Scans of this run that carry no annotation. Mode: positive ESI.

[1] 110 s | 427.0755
261.0278,100;
279.0384,56;
321.0497,35;
291.0383,21;
427.0767,17;
243.0164,14;
201.0067,13;
265.0233,12;
189.0072,12;
273.0266,11

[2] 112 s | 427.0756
261.0279,100;
279.0377,47;
321.0491,35;
265.0224,24;
291.0375,22;
427.0768,19;
243.0172,15;
219.0171,15;
170.9963,12;
189.0067,11

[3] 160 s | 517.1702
276.0751,100;
517.1700,30;
258.0646,16;
294.0869,10;
469.1490,7

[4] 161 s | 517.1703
276.0752,100;
517.1694,29;
258.0644,21;
294.0860,13;
469.1451,6;
337.3909,6;
303.7174,5;
316.0681,4

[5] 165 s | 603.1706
316.0696,100;
298.0594,99;
344.0644,54;
237.0294,24;
219.0175,17;
298.0253,6;
358.1229,5;
469.5596,5;
237.9313,4

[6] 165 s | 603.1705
316.0702,100;
298.0591,98;
344.0649,47;
219.0174,19;
237.0278,18;
298.0902,6;
271.0472,5;
234.2372,4

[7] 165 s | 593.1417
316.0702,100;
298.0594,78;
334.0352,25;
237.0287,16;
337.4193,11;
219.0171,10;
394.0979,6;
479.9470,5;
423.9673,5;
160.1795,5

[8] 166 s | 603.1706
316.0700,100;
298.0594,90;
344.0647,49;
237.0281,19;
219.0180,10;
298.0904,5

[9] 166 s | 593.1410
316.0696,100;
298.0596,94;
334.0367,35;
237.0279,20;
219.0174,19;
352.0445,7;
321.8060,6

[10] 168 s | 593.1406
316.0701,100;
298.0597,83;
334.0357,29;
237.0279,19;
219.0167,13;
352.0475,6;
286.1505,5;
159.8843,5;
289.0605,5;
239.1001,5

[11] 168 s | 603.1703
316.0696,100;
298.0593,99;
344.0649,49;
237.0277,25;
219.0179,19;
339.0892,4;
201.0077,4;
504.5576,4;
552.8279,4

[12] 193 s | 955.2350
303.0494,100;
167.0337,27;
465.1026,15;
185.0446,6

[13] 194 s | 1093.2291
303.0495,100;
153.0181,92;
315.0704,23;
465.1027,21;
171.0288,16;
297.0600,15

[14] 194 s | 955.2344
303.0496,100;
167.0334,28;
465.1023,19;
303.0833,6;
287.0538,5;
185.0434,5;
311.0764,4

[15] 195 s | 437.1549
297.1077,100;
135.0552,44;
141.0544,44;
437.1543,15;
153.0649,5;
279.0959,5

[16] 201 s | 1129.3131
287.0545,100;
153.0181,51;
449.1069,49;
315.0709,34

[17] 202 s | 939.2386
287.0544,100;
167.0336,30;
449.1069,15;
185.0442,5

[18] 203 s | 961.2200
513.1208,100;
961.2203,78;
799.1675,33

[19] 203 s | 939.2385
287.0545,100;
167.0337,27;
449.1071,16;
185.0443,6

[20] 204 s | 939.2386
287.0544,100;
167.0336,27;
449.1062,17;
185.0445,6;
311.0744,5

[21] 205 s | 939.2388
287.0543,100;
167.0338,24;
449.1068,16;
337.4015,8;
894.0031,7;
691.9296,7;
99.8844,7;
183.8997,6;
778.2585,6;
325.8039,6

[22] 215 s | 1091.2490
167.0336,100;
287.0544,99;
153.0178,24;
449.1060,19;
185.0446,12;
329.0852,11;
311.0754,9;
315.0706,5

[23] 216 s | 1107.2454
303.0494,100;
153.0181,68;
167.0335,39;
465.1002,18;
297.0602,15;
171.0283,12;
329.0876,12;
315.0702,11;
337.4148,8;
337.3806,7

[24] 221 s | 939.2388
287.0544,100;
167.0337,79;
329.0869,15;
449.1077,13;
665.7141,6;
895.0399,6;
270.2010,5;
338.0368,5;
397.6892,5;
75.0450,5

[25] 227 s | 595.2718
595.2733,100;
457.1122,85;
379.0809,47;
409.0905,47;
427.1018,46;
325.0699,39;
439.1017,39;
541.1330,34;
421.0912,29;
481.1124,26

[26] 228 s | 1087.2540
163.0388,100;
287.0545,68;
153.0181,16;
449.1071,12;
307.0810,7;
325.0920,5;
181.0498,5;
315.0704,4

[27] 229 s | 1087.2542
163.0387,100;
287.0544,69;
153.0182,14;
449.1065,13;
307.0808,8;
325.0905,7;
181.0494,5;
315.0715,4

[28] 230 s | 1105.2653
167.0336,100;
287.0544,71;
329.0878,12;
449.1075,12;
185.0441,11;
311.0761,9

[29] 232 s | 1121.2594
303.0494,100;
181.0492,71;
153.0180,67;
465.1020,16;
171.0282,14;
297.0601,14;
315.0709,11;
343.1019,7;
127.0392,4

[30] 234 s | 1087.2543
147.0439,100;
303.0494,65;
153.0181,14;
465.1027,12;
291.0860,9;
309.0964,7;
165.0545,7;
315.0710,5

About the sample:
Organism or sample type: Adromischus cristatus
Mass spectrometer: Orbitrap Fusion
Study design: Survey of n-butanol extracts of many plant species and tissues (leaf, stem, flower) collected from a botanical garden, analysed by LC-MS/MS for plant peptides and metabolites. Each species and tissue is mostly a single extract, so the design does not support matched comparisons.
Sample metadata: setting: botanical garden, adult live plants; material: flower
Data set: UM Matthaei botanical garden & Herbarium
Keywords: Plant peptides
Repository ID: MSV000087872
